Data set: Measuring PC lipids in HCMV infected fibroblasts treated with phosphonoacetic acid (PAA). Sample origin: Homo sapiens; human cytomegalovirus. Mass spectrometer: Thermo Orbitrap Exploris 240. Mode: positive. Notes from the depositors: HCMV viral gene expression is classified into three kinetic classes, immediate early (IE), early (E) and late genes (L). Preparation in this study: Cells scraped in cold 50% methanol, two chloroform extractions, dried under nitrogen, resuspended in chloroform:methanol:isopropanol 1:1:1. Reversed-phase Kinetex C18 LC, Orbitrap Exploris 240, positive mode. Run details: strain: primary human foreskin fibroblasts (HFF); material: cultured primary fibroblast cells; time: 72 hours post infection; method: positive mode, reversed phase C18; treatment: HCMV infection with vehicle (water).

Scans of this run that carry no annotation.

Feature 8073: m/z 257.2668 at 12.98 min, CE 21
"m/e","intensity"
"257.2668","100"
"195.0125","3"
"196.0053","1"
"56.9241","1"
"66.9705","1"
"56.9932","1"
"176.8627","1"
"67.9477","1"

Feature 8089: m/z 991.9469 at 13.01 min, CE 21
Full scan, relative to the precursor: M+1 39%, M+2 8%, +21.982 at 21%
"m/e","intensity"
"991.9457","100"
"263.0792","3"
"480.9291","3"
"252.1666","3"
"233.0415","3"
"124.9126","2"
"386.1013","2"
"433.3283","2"

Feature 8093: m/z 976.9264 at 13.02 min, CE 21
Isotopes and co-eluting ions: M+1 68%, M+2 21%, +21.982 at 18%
"m/e","intensity"
"976.9268","100"
"857.0627","4"
"854.1564","3"
"335.9370","3"
"102.1278","3"
"618.6215","3"
"277.0523","3"
"572.5397","3"
"287.9649","3"
"150.1538","3"
"502.9921","3"
"190.1859","3"
"594.4534","3"

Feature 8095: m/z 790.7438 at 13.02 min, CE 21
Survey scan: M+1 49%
"m/e","intensity"
"605.5517","100"
"790.7414","95"
"154.8928","16"
"472.3191","15"
"680.4554","15"
"105.0460","14"

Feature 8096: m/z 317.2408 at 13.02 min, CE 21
"m/e","intensity"
"102.1277","100"
"61.0328","11"
"299.1624","11"
"175.2042","10"
"144.9172","10"
"124.8700","10"
"144.8977","9"
"57.9775","8"

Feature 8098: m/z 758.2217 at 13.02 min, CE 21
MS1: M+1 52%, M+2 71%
"m/e","intensity"
"758.2215","100"
"299.0617","26"
"359.0279","14"
"415.0363","14"
"355.0701","12"
"429.0893","11"
"503.1067","11"
"149.0449","10"
"281.0514","10"
"221.0846","6"
"341.0178","6"
"239.0945","6"
"167.0553","5"
"184.0734","5"
"225.0437","3"
"181.2146","3"
"599.1774","3"
"290.0496","3"

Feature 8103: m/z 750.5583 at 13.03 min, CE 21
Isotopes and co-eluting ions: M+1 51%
"m/e","intensity"
"88.1120","100"
"750.5579","60"
"370.3552","7"
"369.3519","4"

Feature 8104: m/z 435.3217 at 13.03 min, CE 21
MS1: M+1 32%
"m/e","intensity"
"435.3250","100"
"392.0385","43"
"262.7744","40"
"322.8830","38"
"153.9195","38"
"112.9205","35"
"191.9468","34"
"77.0322","33"
"80.9056","31"
"141.0282","31"

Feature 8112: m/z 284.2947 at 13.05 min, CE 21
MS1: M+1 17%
"m/e","intensity"
"284.2945","100"
"284.0560","2"

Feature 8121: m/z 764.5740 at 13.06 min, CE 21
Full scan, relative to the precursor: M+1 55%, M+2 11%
"m/e","intensity"
"102.1276","100"
"764.5739","38"

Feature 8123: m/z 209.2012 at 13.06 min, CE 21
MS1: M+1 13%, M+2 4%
"m/e","intensity"
"209.2010","100"
"149.0233","5"
"167.0340","1"

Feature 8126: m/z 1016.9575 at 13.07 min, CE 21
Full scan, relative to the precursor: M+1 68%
"m/e","intensity"
"1016.9595","100"
"299.0618","5"
"1009.2046","4"
"355.0710","4"
"239.0952","3"
"482.8092","3"
"998.8962","3"
"631.3436","3"
"462.7856","3"
"126.1199","3"

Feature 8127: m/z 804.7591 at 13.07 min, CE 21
"m/e","intensity"
"414.2696","100"
"413.2658","68"
"415.2721","54"
"142.1589","34"
"602.5947","13"
"742.3367","13"
"259.3195","13"
"133.9783","12"

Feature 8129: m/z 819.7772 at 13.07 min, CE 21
"m/e","intensity"
"203.0854","100"
"88.1121","69"
"637.7772","14"
"111.8680","14"
"388.2652","14"
"408.1932","14"
"261.2732","13"
"815.7699","13"
"165.9741","12"
"175.9936","12"

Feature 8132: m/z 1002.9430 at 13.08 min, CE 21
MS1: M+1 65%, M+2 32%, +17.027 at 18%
"m/e","intensity"
"1002.9428","100"
"945.7125","5"
"596.0829","5"
"248.9337","5"
"120.1204","5"
"477.2519","5"
"512.8242","5"
"541.4081","5"
"179.8835","4"

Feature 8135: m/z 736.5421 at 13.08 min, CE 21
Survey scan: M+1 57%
"m/e","intensity"
"736.5424","100"
"663.4510","16"
"607.3912","14"
"551.3271","12"
"369.3515","8"
"495.2675","3"
"664.4506","3"
"446.1995","3"
"448.6918","3"
"92.0473","3"
"496.7444","3"
"720.3636","3"
"201.8541","3"
"115.0291","3"

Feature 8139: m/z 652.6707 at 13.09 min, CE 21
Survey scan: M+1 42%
"m/e","intensity"
"88.1121","100"
"652.6749","40"
"565.5683","12"
"107.9666","11"
"161.1110","8"
"366.7142","8"
"599.7626","7"
"299.2654","7"

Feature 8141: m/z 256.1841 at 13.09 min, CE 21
"m/e","intensity"
"256.1841","100"
"194.0093","5"
"88.0757","1"
"125.1074","1"

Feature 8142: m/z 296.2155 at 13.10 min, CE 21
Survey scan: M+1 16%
"m/e","intensity"
"296.2155","100"
"207.1856","42"
"125.1073","22"

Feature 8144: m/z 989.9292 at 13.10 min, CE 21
"m/e","intensity"
"989.9328","100"
"238.7477","6"
"244.1267","5"
"435.9184","5"

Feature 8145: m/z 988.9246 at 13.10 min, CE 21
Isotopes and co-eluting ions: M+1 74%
"m/e","intensity"
"988.9319","100"
"986.5161","4"
"123.0740","4"
"198.0063","4"
"469.7195","3"
"107.8952","3"
"658.5159","3"
"929.1193","3"
"167.0796","3"
"375.9985","3"
"481.1176","3"

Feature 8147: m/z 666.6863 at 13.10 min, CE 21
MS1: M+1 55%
"m/e","intensity"
"102.1276","100"
"565.5648","14"
"666.6896","12"
"587.0022","4"

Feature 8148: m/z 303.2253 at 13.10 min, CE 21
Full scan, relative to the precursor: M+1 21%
"m/e","intensity"
"102.1277","100"
"88.1120","15"
"82.0036","7"
"80.9808","6"

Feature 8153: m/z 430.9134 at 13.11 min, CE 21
"m/e","intensity"
"158.9640","100"
"430.9145","16"
"64.9774","10"
"60.0808","7"

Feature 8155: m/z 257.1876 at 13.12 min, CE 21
"m/e","intensity"
"257.1875","100"
"203.0853","6"
"195.0122","3"
"196.0060","1"
"84.1125","1"

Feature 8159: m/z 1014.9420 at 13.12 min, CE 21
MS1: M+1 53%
"m/e","intensity"
"1014.9467","100"
"928.2025","12"
"312.7013","12"
"125.8441","11"
"626.2405","11"
"741.6462","10"

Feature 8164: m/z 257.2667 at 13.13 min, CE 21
"m/e","intensity"
"257.2669","100"
"195.0126","2"
"196.0050","2"
"162.8658","1"
"88.0759","1"
"98.0391","1"
"207.9497","1"
"90.0078","1"

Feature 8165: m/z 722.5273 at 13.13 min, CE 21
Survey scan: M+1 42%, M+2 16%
"m/e","intensity"
"722.5272","100"
"663.4532","35"
"607.3912","29"
"551.3286","28"
"495.2674","8"
"397.9998","2"
"98.9318","2"
"596.9418","2"
"98.9185","2"
"309.9426","2"
"99.0606","2"

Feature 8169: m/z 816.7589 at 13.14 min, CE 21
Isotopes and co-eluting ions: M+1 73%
"m/e","intensity"
"154.1592","100"
"816.7546","77"
"184.0738","60"
"102.1277","37"
"576.6240","37"
"393.2873","30"
"514.0531","28"
"258.3094","28"
"181.0570","27"

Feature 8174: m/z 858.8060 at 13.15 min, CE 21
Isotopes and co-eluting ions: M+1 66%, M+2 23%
"m/e","intensity"
"102.1277","100"
"858.8068","8"
"531.9995","6"
"624.8294","5"
"422.2348","4"

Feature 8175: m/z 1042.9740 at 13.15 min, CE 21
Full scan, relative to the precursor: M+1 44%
"m/e","intensity"
"1042.9739","100"
"914.4916","8"
"822.3745","8"
"451.9518","7"
"323.1176","6"
"390.3637","6"
"814.1660","6"

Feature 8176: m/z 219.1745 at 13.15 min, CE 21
"m/e","intensity"
"219.1742","100"
"64.0563","2"

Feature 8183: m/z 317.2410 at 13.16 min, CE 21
"m/e","intensity"
"102.1277","100"
"146.8932","10"
"75.0060","9"

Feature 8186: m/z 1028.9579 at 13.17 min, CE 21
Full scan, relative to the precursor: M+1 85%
"m/e","intensity"
"1028.9567","100"
"225.0513","12"
"144.9837","10"
"458.2293","10"
"213.9376","10"

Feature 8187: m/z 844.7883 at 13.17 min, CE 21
"m/e","intensity"
"844.7830","100"
"182.1908","10"
"694.8494","8"
"519.8710","8"
"391.1912","7"
"146.8591","7"
"374.2196","6"
"648.7703","6"
"252.8713","6"
"625.0104","6"
"112.0042","5"

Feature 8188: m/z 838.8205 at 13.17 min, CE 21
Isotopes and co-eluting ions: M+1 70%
"m/e","intensity"
"565.5555","100"
"158.9643","36"
"430.9131","35"
"537.5248","31"
"140.9257","12"
"261.8938","12"
"180.8067","11"
"90.9153","11"
"217.2557","11"
"273.1775","10"
"177.9129","10"
"440.8946","10"
"131.8959","10"
"123.9393","9"

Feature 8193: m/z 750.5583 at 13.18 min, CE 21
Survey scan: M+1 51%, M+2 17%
"m/e","intensity"
"88.1120","100"
"750.5581","57"

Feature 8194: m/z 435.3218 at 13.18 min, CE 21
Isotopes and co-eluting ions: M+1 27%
"m/e","intensity"
"435.3241","100"
"382.7915","34"
"316.6850","34"
"75.9036","32"
"129.8473","29"
"51.0054","28"
"129.1524","27"

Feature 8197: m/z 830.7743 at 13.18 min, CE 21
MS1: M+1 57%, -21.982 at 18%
"m/e","intensity"
"168.1748","100"
"102.1280","88"
"830.7727","80"
"512.1989","65"
"203.0709","59"
"162.9340","58"
"136.9532","53"
"92.9332","50"
"213.9380","47"

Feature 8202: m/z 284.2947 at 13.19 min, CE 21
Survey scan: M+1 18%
"m/e","intensity"
"284.2946","100"
"284.0558","1"

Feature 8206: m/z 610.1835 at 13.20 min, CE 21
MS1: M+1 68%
"m/e","intensity"
"610.1838","100"
"355.0698","84"
"537.5343","22"
"299.0619","13"
"221.0839","10"
"239.0946","9"
"70.9373","9"
"285.0102","9"
"148.0939","9"
"399.1168","9"

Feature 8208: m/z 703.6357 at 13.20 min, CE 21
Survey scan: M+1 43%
"m/e","intensity"
"703.6362","100"
"335.2914","9"
"158.9642","7"
"184.0738","7"
"583.8024","5"
"497.4428","4"
"207.9380","4"
"503.2516","4"
"285.0392","4"
"237.1946","3"

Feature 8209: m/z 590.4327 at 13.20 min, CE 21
"m/e","intensity"
"102.1276","100"
"590.4314","39"
"158.8906","15"
"508.8954","15"
"126.9094","14"
"64.9775","14"
"159.7985","14"
"285.3042","13"
"369.4025","12"

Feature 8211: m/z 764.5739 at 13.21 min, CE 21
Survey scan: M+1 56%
"m/e","intensity"
"102.1276","100"
"764.5738","38"

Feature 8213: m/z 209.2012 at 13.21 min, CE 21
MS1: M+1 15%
"m/e","intensity"
"209.2010","100"
"149.0232","5"
"167.0339","1"
"127.1227","1"

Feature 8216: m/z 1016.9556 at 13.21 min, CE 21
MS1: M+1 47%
"m/e","intensity"
"1016.9595","100"
"333.9835","20"
"336.2845","19"
"346.0708","18"
"291.8403","17"
"258.9389","16"
"962.1989","16"
"892.5580","16"
"314.9510","15"
"213.2556","15"
"262.9109","14"

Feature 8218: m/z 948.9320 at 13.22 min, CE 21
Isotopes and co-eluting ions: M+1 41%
"m/e","intensity"
"102.1277","100"
"948.9219","34"
"810.9876","7"
"108.0546","5"
"221.9233","5"
"351.7701","5"
"292.2338","4"

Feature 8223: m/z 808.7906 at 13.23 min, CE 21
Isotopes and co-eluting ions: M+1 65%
"m/e","intensity"
"102.1277","100"

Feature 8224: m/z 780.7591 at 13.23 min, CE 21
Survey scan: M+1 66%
"m/e","intensity"
"118.1226","100"
"112.0904","21"

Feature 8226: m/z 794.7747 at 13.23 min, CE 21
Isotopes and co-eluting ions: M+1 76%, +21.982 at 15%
"m/e","intensity"
"88.1121","100"
"207.1773","7"
"368.6571","7"
"184.0735","7"
"467.4154","7"
"794.7731","6"
"432.0191","6"
"410.7433","5"

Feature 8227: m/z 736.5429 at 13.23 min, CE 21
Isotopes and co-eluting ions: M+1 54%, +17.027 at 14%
"m/e","intensity"
"736.5428","100"
"663.4529","14"
"607.3903","11"
"551.3289","10"
"495.2640","4"
"485.2831","3"
"447.1339","3"
"116.9088","3"
"475.7392","3"
"242.7423","3"
"88.1122","3"
"115.9781","3"
"322.8486","2"
"219.2244","2"

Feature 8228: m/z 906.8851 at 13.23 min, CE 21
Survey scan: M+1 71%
"m/e","intensity"
"906.8749","100"
"605.5475","38"
"355.0695","28"
"607.5628","26"
"281.0508","14"
"429.0891","12"
"239.0948","12"
"305.9569","10"
"559.8694","8"

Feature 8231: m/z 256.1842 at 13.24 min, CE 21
"m/e","intensity"
"256.1840","100"
"194.0092","5"
"125.1073","1"
"88.0756","1"

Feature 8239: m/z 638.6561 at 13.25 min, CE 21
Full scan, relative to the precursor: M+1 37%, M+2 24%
"m/e","intensity"
"102.1278","100"
"103.1310","18"
"566.5707","14"
"538.5394","11"
"312.8290","10"
"309.9752","9"
"75.8755","9"
"220.0274","8"
"73.8761","8"
"231.8169","8"
"147.9536","8"
"292.0811","8"

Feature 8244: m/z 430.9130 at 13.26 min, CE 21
"m/e","intensity"
"158.9640","100"
"430.9164","15"
"64.9774","12"
"60.0808","10"

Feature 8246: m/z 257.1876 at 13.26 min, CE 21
"m/e","intensity"
"257.1876","100"
"195.0129","3"

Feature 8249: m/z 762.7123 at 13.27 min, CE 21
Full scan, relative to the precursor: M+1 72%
"m/e","intensity"
"369.3517","100"
"184.0731","54"
"102.1277","24"
"577.5182","24"
"762.7092","17"
"659.6323","13"
"677.8368","13"
"269.0327","12"
"414.7052","10"
"130.1126","10"

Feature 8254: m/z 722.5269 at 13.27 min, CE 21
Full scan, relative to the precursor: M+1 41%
"m/e","intensity"
"722.5273","100"
"663.4524","35"
"607.3900","30"
"551.3284","22"
"495.2665","8"
"664.4572","3"
"207.2412","2"
"491.1763","2"
"359.8198","2"
"190.0191","2"
"338.3281","2"
"205.0227","2"
"76.8771","2"
"392.3307","2"

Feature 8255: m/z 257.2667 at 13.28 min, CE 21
"m/e","intensity"
"257.2669","100"
"195.0130","2"
"194.0093","1"
"218.0676","1"

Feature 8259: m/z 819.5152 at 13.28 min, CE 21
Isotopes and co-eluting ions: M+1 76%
"m/e","intensity"
"156.1752","100"
"156.1389","73"
"554.8853","67"
"472.4182","64"
"683.3720","59"
"595.5422","58"
"280.8763","58"
"625.6424","58"
"229.0736","55"
"296.2914","53"
"109.9685","50"

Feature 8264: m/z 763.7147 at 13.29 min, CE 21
"m/e","intensity"
"102.1277","100"

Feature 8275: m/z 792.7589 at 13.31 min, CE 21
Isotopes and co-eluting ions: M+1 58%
"m/e","intensity"
"792.7612","100"
"130.1227","86"
"775.1259","69"
"357.7668","63"
"101.0031","62"
"316.6637","61"
"85.0144","61"
"135.0657","59"
"178.1682","59"
"104.0196","59"
"86.0957","57"
"224.9381","55"

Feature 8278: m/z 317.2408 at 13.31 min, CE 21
"m/e","intensity"
"102.1277","100"
"222.8913","13"
"50.0284","13"
"113.9936","12"

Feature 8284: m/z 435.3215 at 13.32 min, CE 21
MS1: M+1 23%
"m/e","intensity"
"435.3255","100"
"184.7957","26"
"183.2274","24"
"87.0951","22"
"426.4362","22"
"411.9709","22"
"351.2830","20"
"96.9274","20"
"73.9556","19"
"187.2288","19"
"185.0943","18"

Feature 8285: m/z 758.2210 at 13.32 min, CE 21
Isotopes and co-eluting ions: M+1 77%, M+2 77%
"m/e","intensity"
"758.2213","100"
"299.0614","32"
"359.0295","17"
"355.0700","17"
"429.0880","15"
"281.0508","15"
"503.1080","14"
"415.0367","11"
"341.0177","9"
"184.0731","9"
"221.0843","6"
"239.0947","6"
"149.0450","6"
"167.0559","5"
"225.0434","4"
"131.9714","3"
"308.0475","3"
"384.0012","3"

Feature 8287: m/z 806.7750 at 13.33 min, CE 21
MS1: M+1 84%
"m/e","intensity"
"414.2678","100"
"134.0706","99"
"336.0460","92"
"324.9071","89"
"161.9457","87"
"250.1583","85"
"485.7058","84"
"139.8294","84"
"307.2184","82"
"489.8598","81"

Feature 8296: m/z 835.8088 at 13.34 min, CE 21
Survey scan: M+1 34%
"m/e","intensity"
"102.1276","100"
"103.1310","11"
"748.4910","8"
"302.0609","8"
"808.5982","7"
"356.0699","7"
"357.0647","7"
"355.0679","7"

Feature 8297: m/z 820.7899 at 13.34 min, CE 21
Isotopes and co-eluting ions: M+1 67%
"m/e","intensity"
"88.1121","100"
"107.9672","9"
"513.5913","8"
"198.2147","7"

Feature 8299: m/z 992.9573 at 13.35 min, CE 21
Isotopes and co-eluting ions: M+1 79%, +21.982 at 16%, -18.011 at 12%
"m/e","intensity"
"992.9581","100"
"232.8639","4"
"330.9372","4"
"568.8355","4"
"692.8192","4"
"454.9435","4"
"707.7165","4"
"247.0029","4"
"287.7217","3"

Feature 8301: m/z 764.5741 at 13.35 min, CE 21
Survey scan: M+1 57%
"m/e","intensity"
"102.1277","100"
"764.5737","39"

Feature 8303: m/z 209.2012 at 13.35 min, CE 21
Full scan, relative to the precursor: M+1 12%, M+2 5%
"m/e","intensity"
"209.2010","100"
"149.0233","4"
"167.0337","1"

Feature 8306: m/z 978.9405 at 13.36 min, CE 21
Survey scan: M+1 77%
"m/e","intensity"
"978.9502","100"
"317.2226","9"
"296.9384","8"
"363.1102","8"
"216.9195","8"
"124.1053","8"

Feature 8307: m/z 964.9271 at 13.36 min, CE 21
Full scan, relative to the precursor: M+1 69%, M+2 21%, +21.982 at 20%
"m/e","intensity"
"964.9324","100"
"102.1278","10"
"620.9255","7"
"450.5196","7"
"294.8969","7"
"326.9910","6"
"107.0171","6"
"272.1761","6"
"293.0865","6"
"320.7491","6"
"193.2243","5"
"183.9698","5"

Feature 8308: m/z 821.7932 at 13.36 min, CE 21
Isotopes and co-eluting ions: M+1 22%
"m/e","intensity"
"88.1121","100"
"218.4236","29"
"88.7327","24"
"120.1937","23"
